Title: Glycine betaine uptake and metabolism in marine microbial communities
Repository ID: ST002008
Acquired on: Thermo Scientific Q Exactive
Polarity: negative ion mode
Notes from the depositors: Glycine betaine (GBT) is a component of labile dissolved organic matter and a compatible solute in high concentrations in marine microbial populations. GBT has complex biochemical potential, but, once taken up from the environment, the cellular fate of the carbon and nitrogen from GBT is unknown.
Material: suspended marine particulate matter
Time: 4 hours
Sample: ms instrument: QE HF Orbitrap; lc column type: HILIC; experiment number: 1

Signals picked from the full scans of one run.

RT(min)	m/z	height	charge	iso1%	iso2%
20.56	183.0669	1.2e5	-	-	-
20.58	184.0622	1.4e5	-	-	-
20.58	210.0782	1.4e5	-	-	-
20.58	165.0185	9.9e4	-	-	-
20.59	253.9028	1.3e5	-	-	-
20.59	225.0889	1.2e5	-	-	-
20.61	89.0133	1.7e5	-	-	-
20.61	123.0189	1.4e5	-	-	-
20.61	205.0728	1.2e5	-	-	-
20.64	60.9734	1.8e5	-	-	-
20.64	151.0618	1.5e5	-	-	-
20.64	259.9199	1.1e5	-	-	-
20.65	133.0591	1.7e5	-	-	-
20.65	128.0343	1.5e5	-	-	-
20.65	161.0825	1.2e5	-	-	-
20.69	61.1153	2.6e5	-	-	-
20.69	173.0825	2.1e5	-	-	-
20.69	72.0079	1.4e5	-	-	-
20.69	138.0187	1.2e5	-	-	-
20.70	304.9206	1.4e5	-	-	-
20.72	94.9794	4.3e5	-	-	-
20.72	61.0359	3.1e5	-	-	-
20.73	61.0269	2.9e5	-	-	-
20.73	100.0392	1.8e5	-	-	-
20.75	63.9995	1.8e5	-	-	-
20.76	61.9983	2.0e5	-	-	-
20.76	448.8438	9.4e4	-	-	-
20.78	345.8880	2.1e5	-	-	-
20.80	346.8773	1.3e5	-	-	-
20.81	116.0243	1.2e5	-	-	-
20.81	88.0028	1.2e5	-	-	-
20.81	412.8493	1.1e5	-	-	-
20.86	61.0168	3.3e5	-	-	-
20.86	247.9120	2.6e5	-	-	-
20.86	91.0209	2.2e5	-	-	-
20.86	227.9157	1.7e5	-	-	-
20.86	165.0186	1.4e5	-	-	-
20.86	309.8934	1.3e5	-	-	-
20.87	141.0004	1.0e5	-	-	-
20.89	94.9919	5.9e5	-	-	-
20.89	328.8794	2.0e5	-	-	-
20.89	61.0368	1.6e5	-	-	-
20.91	110.0430	2.3e5	-	-	-
20.91	120.0192	1.4e5	-	-	-
20.92	312.9020	4.0e5	-	-	-
20.92	105.9348	1.1e5	-	-	-
20.92	171.1383	1.0e5	-	-	-
20.94	239.9232	2.4e5	-	-	-
20.94	123.9010	1.5e5	-	-	-
20.94	101.0345	1.5e5	-	-	-
20.94	407.8692	1.5e5	-	-	-
20.94	123.0189	1.4e5	-	-	-
20.94	330.8717	1.0e5	-	-	-
20.97	286.9227	1.8e5	-	-	-
20.98	259.9196	2.7e5	-	-	-
20.98	280.8979	2.0e5	-	-	-
20.98	386.8625	1.5e5	-	-	-
20.98	249.9701	9.9e4	-	-	-
21.02	352.8944	2.4e5	-	-	-
21.02	325.8916	1.7e5	-	-	-
21.03	418.8664	3.1e5	-	-	-
21.03	300.8943	3.1e5	-	-	-
21.03	184.0622	1.5e5	-	-	-
21.03	289.8975	9.6e4	-	-	-
21.05	415.8575	1.5e5	-	-	-
21.06	190.0729	1.7e5	-	-	-
21.06	201.0777	1.7e5	-	-	-
21.06	135.0554	1.4e5	-	-	-
21.08	406.8583	2.2e5	-	-	-
21.08	215.0739	1.8e5	-	-	-
21.08	161.0825	1.4e5	-	-	-
21.08	157.0115	1.2e5	-	-	-
21.10	60.9567	3.8e5	-	-	-
21.10	440.8592	1.7e5	-	-	-
21.11	292.9057	2.5e5	-	-	-
21.11	227.9739	2.1e5	-	-	-
21.11	409.8673	1.9e5	-	-	-
21.11	512.8226	1.6e5	-	-	-
21.11	112.9845	1.3e5	-	-	-
21.13	356.8853	3.0e5	-	-	-
21.13	61.0046	2.3e5	-	-	-
21.13	394.8506	1.9e5	-	-	-
21.13	228.0889	1.5e5	-	-	-
21.13	462.8491	1.4e5	-	-	-
21.14	133.0591	1.4e5	-	-	-
21.16	61.0270	4.0e5	-	-	-
21.16	116.0244	2.6e5	-	-	-
21.16	134.0714	1.5e5	-	-	-
21.16	127.0502	1.4e5	-	-	-
21.16	362.8758	1.3e5	-	-	-
21.16	193.0725	1.3e5	-	-	-
21.16	301.9044	1.2e5	-	-	-
21.17	344.8772	1.5e5	-	-	-
21.19	166.9567	3.9e5	-	-	-
21.19	76.9868	2.3e5	-	-	-
21.19	69.0082	2.2e5	-	-	-
21.19	76.0028	2.2e5	-	-	-
21.19	67.0290	1.9e5	-	-	-
21.19	88.0028	1.6e5	-	-	-
21.19	129.0911	1.5e5	-	-	-
21.19	98.0348	1.5e5	-	-	-
21.19	431.8556	1.4e5	-	-	-
21.19	98.9657	1.3e5	-	-	-
21.19	112.9981	1.3e5	-	-	-
21.19	138.0187	9.9e4	-	-	-
21.22	140.9646	4.5e5	-	-	-
21.22	294.9038	3.6e5	-	-	-
21.22	96.0556	1.8e5	-	-	-
21.22	397.8590	1.5e5	-	-	-
21.22	367.8824	1.5e5	-	-	-
21.22	104.0243	1.4e5	-	-	-
21.22	110.0430	1.4e5	-	-	-
21.22	135.0303	1.4e5	-	-	-
21.22	191.0934	1.2e5	-	-	-
21.24	156.9423	3.6e5	-	-	-
21.24	336.8890	3.1e5	-	-	-
21.25	400.8683	3.4e5	-	-	-
21.25	268.9249	2.0e5	-	-	-
21.25	61.9986	1.6e5	-	-	-
21.25	537.8205	1.3e5	-	-	-
21.27	122.9665	5.9e5	-	-	-
21.27	60.9570	2.3e5	-	-	-
21.27	198.0780	2.1e5	-	-	-
21.27	311.8916	1.5e5	-	-	-
21.27	205.0728	1.4e5	-	-	-
21.28	144.9745	4.6e5	-	-	-
21.28	334.8965	2.9e5	-	-	-
21.28	378.8739	1.9e5	-	-	-
21.28	506.8325	9.9e4	-	-	-
21.30	179.0567	1.5e5	-	-	-
21.30	160.0621	1.3e5	-	-	-
21.32	353.8765	2.4e5	-	-	-
21.32	280.8980	1.6e5	-	-	-
21.32	184.9674	1.3e5	-	-	-
21.33	158.0074	5.1e5	-	-	-
21.33	434.8434	1.3e5	-	-	-
21.33	117.0182	1.0e5	-	-	-
21.35	61.0108	1.9e5	-	-	-
21.36	250.9206	3.2e5	-	-	-
21.36	395.8612	1.8e5	-	-	-
21.36	493.8368	1.2e5	-	-	-
21.38	303.9030	3.3e5	-	-	-
21.38	262.9076	1.7e5	-	-	-
21.38	100.0029	1.4e5	-	-	-
21.38	112.9845	1.1e5	-	-	-
21.39	228.9317	5.7e5	-	-	-
21.39	246.9299	3.8e5	-	-	-
21.39	188.9388	3.2e5	-	-	-
21.39	440.8589	1.6e5	-	-	-
21.41	492.8270	1.9e5	-	-	-
21.41	291.8955	1.9e5	-	-	-
21.42	283.9067	2.7e5	-	-	-
21.42	148.9610	1.1e5	-	-	-
21.44	72.0079	1.9e5	-	-	-
21.46	222.9147	2.5e5	-	-	-
21.46	333.8804	2.2e5	-	-	-
21.46	398.8698	2.1e5	-	-	-
21.46	61.0044	2.1e5	-	-	-
21.46	394.8510	1.7e5	-	-	-
21.46	114.9351	1.3e5	-	-	-
21.46	347.8865	1.1e5	-	-	-
21.47	180.9574	4.8e5	-	-	-
21.47	325.8915	1.5e5	-	-	-
21.49	60.9671	1.8e5	-	-	-
21.49	311.8917	1.3e5	-	-	-
21.49	132.9834	1.3e5	-	-	-
21.49	459.8413	1.1e5	-	-	-
21.50	61.0053	1.7e5	-	-	-
21.50	129.0548	9.3e4	-	-	-
21.53	171.0670	6.3e5	-	-	-
21.53	174.0666	5.6e5	-	-	-
21.53	201.0778	5.4e5	-	-	-
21.53	191.0934	2.7e5	-	-	-
